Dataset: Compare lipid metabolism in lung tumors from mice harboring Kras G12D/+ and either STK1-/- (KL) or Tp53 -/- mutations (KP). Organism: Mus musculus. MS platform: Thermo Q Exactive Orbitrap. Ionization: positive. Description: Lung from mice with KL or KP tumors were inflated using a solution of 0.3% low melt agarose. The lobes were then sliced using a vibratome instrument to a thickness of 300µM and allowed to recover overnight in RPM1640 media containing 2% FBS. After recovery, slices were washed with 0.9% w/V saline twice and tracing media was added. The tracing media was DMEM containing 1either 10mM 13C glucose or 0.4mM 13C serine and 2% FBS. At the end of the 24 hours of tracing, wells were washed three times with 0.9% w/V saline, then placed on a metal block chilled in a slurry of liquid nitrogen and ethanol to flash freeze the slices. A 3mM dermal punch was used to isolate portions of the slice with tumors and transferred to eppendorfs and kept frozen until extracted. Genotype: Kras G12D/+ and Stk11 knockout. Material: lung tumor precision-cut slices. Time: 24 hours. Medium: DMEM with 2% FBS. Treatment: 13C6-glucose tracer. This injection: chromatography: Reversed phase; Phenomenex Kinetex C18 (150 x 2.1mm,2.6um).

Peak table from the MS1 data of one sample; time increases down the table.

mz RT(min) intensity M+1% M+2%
652.700 15.12 3.7e6 45 -
684.758 15.12 2.0e6 41 54
658.720 15.12 1.3e6 - -
677.735 15.12 1.2e6 - -
907.762 15.12 1.1e6 - -
668.753 15.12 8.1e5 - -
1477.346 15.12 1.1e6 107 68
938.791 15.14 2.5e6 - -
623.503 15.14 1.7e6 - -
1781.465 15.14 1.0e6 - -
931.815 15.14 6.4e5 - -
608.633 15.15 1.3e6 53 -
908.768 15.16 7.5e5 - -
939.795 15.18 1.7e6 - -
676.659 15.19 5.2e6 54 17
658.649 15.19 3.9e6 52 26
928.789 15.19 7.2e5 - -
583.565 15.19 6.8e5 - -
599.503 15.19 2.3e6 44 -
1472.964 15.19 1.0e6 - -
921.731 15.19 9.4e5 - -
920.769 15.20 1.9e6 82 -
851.789 15.20 1.6e6 33 -
834.754 15.20 1.0e6 51 -
852.645 15.20 9.1e5 - -
565.555 15.20 7.9e5 44 -
551.503 15.21 5.4e6 - -
1467.006 15.21 2.4e6 67 42
1449.979 15.22 1.5e6 94 55
1471.961 15.22 9.3e5 - -
830.663 15.23 6.0e6 53 26
846.694 15.23 2.6e6 60 -
849.705 15.23 9.0e5 - -
634.650 15.25 6.1e6 51 20
843.683 15.25 2.7e6 - -
718.634 15.25 9.1e5 52 -
921.312 15.26 9.4e5 77 63
910.820 15.26 9.4e5 - -
754.727 15.26 1.2e6 59 -
920.310 15.26 9.8e5 - -
1034.904 15.26 7.7e5 - -
716.633 15.27 3.4e6 56 -
881.778 15.27 8.1e5 - -
1632.430 15.28 9.3e5 97 66
866.782 15.28 7.4e5 74 25
1032.895 15.29 2.4e6 - -
1351.373 15.29 2.0e6 - -
674.608 15.29 1.5e6 - -
1350.372 15.29 1.5e6 - -
963.835 15.29 6.8e5 - -
1353.371 15.30 1.4e6 73 41
844.687 15.31 1.5e6 27 -
1352.371 15.33 1.8e6 - -
1026.848 15.33 7.0e5 - -
642.603 15.33 5.9e6 37 10
808.775 15.33 2.2e6 61 -
647.458 15.34 1.8e6 50 -
880.775 15.34 1.3e6 - -
908.805 15.34 1.3e6 - -
875.720 15.35 1.2e6 - -
647.558 15.35 1.2e6 46 -
935.789 15.36 2.5e6 - -
1033.898 15.37 1.8e6 - -
638.663 15.37 8.5e5 42 -
663.605 15.38 1.5e6 44 33
640.669 15.38 6.8e5 - -
890.852 15.38 6.7e5 - -
656.582 15.39 2.4e6 36 56
832.774 15.39 2.3e6 56 -
940.808 15.39 9.9e5 65 -
940.869 15.39 7.6e5 - -
894.692 15.39 6.5e5 - -
904.774 15.40 2.8e6 - -
658.649 15.40 2.3e6 - -
659.594 15.40 2.0e6 60 103
583.566 15.40 2.0e6 35 -
600.592 15.40 1.6e6 42 16
565.555 15.41 2.1e6 41 14
811.758 15.41 8.5e5 37 -
929.799 15.41 7.5e5 - -
675.611 15.42 7.5e5 - -
904.744 15.44 5.4e6 - -
919.715 15.44 2.4e6 62 -
865.764 15.44 7.9e5 - -
953.778 15.45 2.7e6 - -
905.777 15.45 1.6e6 - -
537.524 15.45 1.5e6 - -
810.754 15.46 1.4e6 - -
980.862 15.46 8.1e5 - -
928.796 15.46 1.3e6 - -
909.809 15.46 9.5e5 - -
676.623 15.47 4.4e6 58 12
897.731 15.48 2.0e6 - -
677.744 15.48 1.0e6 - -
954.783 15.48 1.0e6 - -
918.823 15.48 8.9e5 71 50
681.579 15.48 6.5e5 45 -
952.775 15.49 4.1e6 - -
686.774 15.49 2.8e6 42 65
887.745 15.49 2.2e6 61 -
978.845 15.49 1.9e6 - -
674.642 15.49 1.7e6 58 20
666.707 15.50 5.2e6 61 -
678.747 15.50 2.5e6 57 110
906.811 15.50 1.5e6 - -
668.713 15.51 6.9e6 53 108
879.810 15.51 6.4e6 19 -
660.687 15.51 4.2e6 43 55
682.760 15.51 3.7e6 60 97
664.700 15.51 3.4e6 61 -
676.740 15.51 2.2e6 - -
699.677 15.52 3.2e6 49 13
946.726 15.52 1.2e6 53 -
762.633 15.52 7.7e5 - -
1443.006 15.52 7.3e5 - -
763.636 15.53 1.2e6 56 54
759.623 15.53 1.1e6 74 -
907.815 15.53 9.1e5 - -
690.787 15.53 7.1e5 - -
778.743 15.53 6.5e6 - -
756.613 15.53 8.2e5 68 74
783.699 15.53 7.8e5 - -
838.786 15.53 6.8e5 - -
761.630 15.54 1.4e6 - -
883.763 15.54 1.2e6 - -
601.519 15.54 6.5e5 57 -
845.747 15.55 8.3e5 - -
696.686 15.55 7.1e5 67 -
712.587 15.55 6.6e5 - -
779.746 15.57 4.1e6 35 -
955.851 15.57 3.2e6 39 -
884.802 15.58 4.8e6 - -
864.802 15.58 1.4e6 - -
603.534 15.58 1.2e6 - -
979.851 15.60 1.5e6 - -
907.841 15.60 7.6e5 - -
833.700 15.60 6.4e5 - -
678.675 15.60 2.0e6 47 25
932.806 15.60 1.7e6 - -
686.611 15.60 1.2e6 - -
748.696 15.60 1.0e6 - -
865.805 15.60 9.2e5 35 -
954.847 15.61 4.9e6 - -
687.614 15.62 2.1e6 53 74
682.597 15.63 2.0e6 51 51
878.759 15.64 3.7e6 54 -
685.607 15.64 1.7e6 - -
571.472 15.65 6.5e5 - -
828.744 15.66 6.2e6 61 22
885.809 15.66 2.8e6 - -
664.660 15.66 2.6e6 57 21
855.730 15.66 8.5e5 - -
910.785 15.67 6.8e6 - -
646.649 15.67 1.9e6 59 22
954.760 15.67 1.8e6 - -
1004.863 15.67 1.8e6 75 -
728.633 15.67 1.2e6 52 -
925.735 15.67 8.3e5 - -
933.809 15.67 1.2e6 - -
697.589 15.70 1.8e6 - -
961.804 15.70 6.8e5 - -
732.613 15.71 1.1e6 75 -
911.788 15.73 3.9e6 - -
734.619 15.74 7.4e5 - -
978.760 15.74 2.0e6 - -
744.656 15.74 1.8e6 - -
737.629 15.74 8.9e5 69 65
735.623 15.74 7.9e5 - -
953.756 15.75 2.3e6 - -
912.792 15.75 1.6e6 - -
698.592 15.75 9.4e5 - -
736.626 15.75 7.9e5 - -
570.545 15.75 6.6e5 - -
956.806 15.77 7.6e5 - -
898.727 15.78 1.5e6 54 -
901.803 15.78 1.5e6 - -
1784.485 15.79 1.0e6 - -
903.785 15.80 3.1e6 - -
977.757 15.80 2.4e6 - -
601.519 15.81 1.1e6 - -
979.764 15.81 1.0e6 - -
944.825 15.81 8.1e5 79 -
914.792 15.82 3.0e6 65 -
855.743 15.82 1.6e6 - -
930.755 15.82 1.2e6 - -
1001.754 15.82 1.2e6 - -
1782.478 15.82 9.3e5 - -
1730.517 15.82 7.3e5 - -
1727.507 15.83 2.1e6 - -
886.817 15.83 1.0e6 - -
714.633 15.83 8.1e5 - -
1754.525 15.83 6.6e5 - -
1469.021 15.84 1.5e6 94 58
1451.997 15.84 1.3e6 85 50
1473.976 15.84 8.1e5 93 -
902.782 15.85 4.8e6 - -
711.623 15.85 1.4e6 68 103
856.747 15.85 1.3e6 - -
715.637 15.86 1.3e6 - -
599.503 15.87 3.5e6 40 -
1728.510 15.87 2.5e6 - -
708.613 15.87 1.7e6 45 34
916.796 15.87 1.4e6 - -
965.810 15.87 8.9e5 - -
627.534 15.87 8.7e5 - -
957.807 15.87 7.0e5 - -
1733.465 15.88 2.1e6 77 -
1729.514 15.90 1.5e6 - -
1777.521 15.90 7.4e5 162 -
824.655 15.91 2.3e6 - -
945.720 15.91 8.4e5 - -
1732.462 15.93 1.8e6 - -
1002.760 15.93 1.1e6 53 -
1706.516 15.93 7.5e5 - -
964.806 15.94 1.3e6 - -
825.657 15.94 1.3e6 - -
1783.481 15.94 1.1e6 - -
943.714 15.94 3.6e6 68 -
953.799 15.94 1.3e6 43 -
1779.529 15.95 7.7e5 - -
577.519 15.97 2.2e6 47 -
1703.506 15.99 1.9e6 - -
952.796 16.00 1.8e6 - -
815.700 16.01 2.8e6 51 -
813.683 16.01 2.7e6 63 -
946.784 16.01 9.5e5 - -
901.725 16.01 6.6e5 - -
1705.513 16.01 1.4e6 - -
930.838 16.02 2.3e6 - -
751.715 16.02 1.1e6 27 -
781.747 16.03 8.2e5 - -
931.771 16.04 2.9e6 - -
1759.481 16.05 1.2e6 - -
981.787 16.05 8.9e5 - -
1704.510 16.06 2.5e6 - -
1708.463 16.06 1.2e6 128 -
960.802 16.06 1.2e6 - -
720.649 16.06 1.2e6 - -
1048.832 16.06 9.9e5 - -
830.760 16.06 6.8e5 - -
1753.521 16.06 6.5e5 141 94
805.747 16.07 1.2e6 - -
955.847 16.07 9.3e5 - -
1711.471 16.07 6.5e5 - -
932.775 16.08 2.1e6 38 -
680.634 16.09 1.6e6 - -
804.743 16.10 1.6e6 - -
1758.477 16.10 7.3e5 - -
859.713 16.11 1.7e6 61 23
750.712 16.11 1.6e6 - -
728.634 16.11 1.1e6 54 -
892.776 16.11 1.0e6 - -
699.595 16.12 1.6e6 64 -
666.675 16.12 9.3e5 67 -
681.637 16.12 9.1e5 - -
947.746 16.13 7.2e5 - -
745.595 16.14 2.7e6 23 -
744.592 16.15 3.3e6 - -
727.565 16.15 2.7e6 70 20
837.733 16.15 1.0e6 - -
994.329 16.15 7.5e5 84 82
509.492 16.16 1.6e6 39 -
891.776 16.17 9.4e5 - -
853.784 16.19 1.3e6 - -
824.762 16.19 1.0e6 - -
920.770 16.19 1.0e6 - -
888.828 16.20 1.8e6 28 -
946.784 16.20 7.9e5 - -
836.887 16.20 6.8e5 - -
888.792 16.21 1.6e6 58 -
552.506 16.21 3.0e6 - -
862.785 16.21 2.0e6 - -
915.856 16.21 6.8e5 - -
761.588 16.22 6.5e5 - -
860.768 16.23 2.0e6 57 -
856.733 16.24 2.1e6 23 -
920.828 16.24 1.3e6 55 -
914.853 16.24 9.5e5 - -
836.896 16.24 6.8e5 - -
1684.462 16.25 5.5e6 121 66
890.791 16.25 3.9e6 74 44
831.744 16.25 7.4e5 74 -
1758.556 16.25 6.8e5 - -
660.665 16.27 3.3e6 48 -
678.675 16.28 4.2e6 51 -
1763.511 16.28 6.7e5 - -
893.800 16.28 8.9e5 - -
819.780 16.29 7.7e5 - -
863.788 16.30 1.2e6 - -
1735.561 16.30 7.3e5 - -
570.524 16.31 1.2e6 47 -
881.777 16.31 1.1e6 - -
564.543 16.31 9.0e5 - -
680.682 16.31 8.9e5 - -
553.510 16.31 8.1e5 - -
662.671 16.31 7.2e5 - -
836.807 16.32 5.8e6 - -
636.665 16.33 4.1e6 46 22
810.755 16.33 1.4e6 55 -
911.683 16.33 9.0e5 - -
671.503 16.33 8.4e5 - -
934.821 16.35 8.0e5 - -
1733.553 16.35 1.0e6 99 -
1729.522 16.35 7.0e5 - -
934.733 16.36 1.2e6 - -
1738.509 16.36 6.5e5 92 -
563.539 16.37 1.9e6 - -
884.807 16.37 1.5e6 - -
908.774 16.39 2.5e6 - -
838.813 16.39 1.2e6 - -
538.527 16.39 9.0e5 23 -
874.727 16.40 1.1e6 43 -
1734.478 16.40 9.6e5 - -
1731.529 16.41 6.5e5 - -
980.864 16.42 2.2e6 70 -
933.730 16.42 1.8e6 - -
630.618 16.42 8.1e5 - -
907.771 16.42 4.5e6 - -
837.810 16.42 3.9e6 - -
936.801 16.42 2.3e6 66 -
537.524 16.42 1.9e6 - -
934.879 16.42 1.7e6 - -
565.555 16.42 1.0e6 - -
937.889 16.42 9.9e5 - -
992.901 16.42 6.5e5 - -
905.832 16.43 5.8e6 - -
958.822 16.43 2.5e6 - -
589.516 16.43 1.3e6 36 -
841.764 16.43 1.1e6 - -
1735.480 16.43 1.1e6 60 -
960.828 16.43 7.5e5 - -
1032.895 16.44 1.0e6 - -
1730.526 16.44 1.0e6 - -
1012.927 16.46 7.3e5 - -
915.776 16.47 1.8e6 - -
935.882 16.47 1.1e6 - -
909.780 16.48 7.6e5 - -
1033.898 16.48 7.1e5 - -
910.785 16.49 4.2e6 75 26
959.825 16.49 1.7e6 - -
684.613 16.49 9.3e5 - -
938.893 16.50 7.5e5 - -
932.827 16.51 1.0e6 - -
916.779 16.51 9.9e5 - -
842.766 16.51 6.8e5 48 -
860.797 16.54 2.2e6 - -
957.787 16.54 9.9e5 - -
1022.817 16.54 7.2e5 - -
1471.037 16.54 6.7e5 103 54
897.775 16.55 3.7e6 - -
813.684 16.55 1.5e6 53 -
824.762 16.55 7.3e5 - -
687.623 16.56 6.8e5 - -
863.748 16.57 1.0e6 - -
882.763 16.57 9.3e5 - -
958.790 16.57 6.9e5 - -
1781.544 16.58 8.0e5 - -
859.794 16.60 6.6e6 - -
625.519 16.60 9.8e5 - -
961.700 16.60 7.0e5 - -
919.714 16.61 6.3e6 - -
905.747 16.61 5.9e6 - -
881.759 16.61 1.3e6 - -
1784.494 16.61 8.6e5 - -
929.799 16.62 2.8e6 25 -
1786.500 16.62 9.4e5 - -
529.498 16.62 2.3e6 33 -
546.524 16.63 2.2e6 43 13
906.848 16.63 2.1e6 77 -
942.813 16.63 1.0e6 - -
928.796 16.65 4.1e6 - -
940.807 16.65 2.5e6 - -
914.763 16.65 7.7e5 - -
809.490 16.66 5.1e6 40 9
906.749 16.66 1.5e6 - -
1785.497 16.66 1.3e6 - -
920.718 16.68 4.2e6 37 9
913.761 16.68 1.3e6 - -
923.747 16.68 1.0e6 - -
993.730 16.69 1.3e6 - -
1779.538 16.69 1.1e6 98 -
979.763 16.69 1.7e6 31 -
941.811 16.70 1.9e6 - -
994.733 16.71 1.1e6 - -
957.867 16.71 8.4e5 - -
599.503 16.71 7.0e5 - -
977.756 16.73 5.8e6 77 -
748.687 16.73 1.5e6 - -
784.644 16.73 9.1e5 - -
787.654 16.75 9.7e5 - -
1002.812 16.76 8.0e5 76 -
914.816 16.76 1.4e6 - -
680.691 16.76 1.4e6 63 -
866.807 16.76 1.2e6 - -
924.752 16.76 8.6e5 - -
813.685 16.76 7.3e5 - -
751.636 16.76 6.9e5 - -
864.801 16.79 5.6e6 - -
913.804 16.79 1.5e6 - -
986.853 16.79 1.4e6 - -
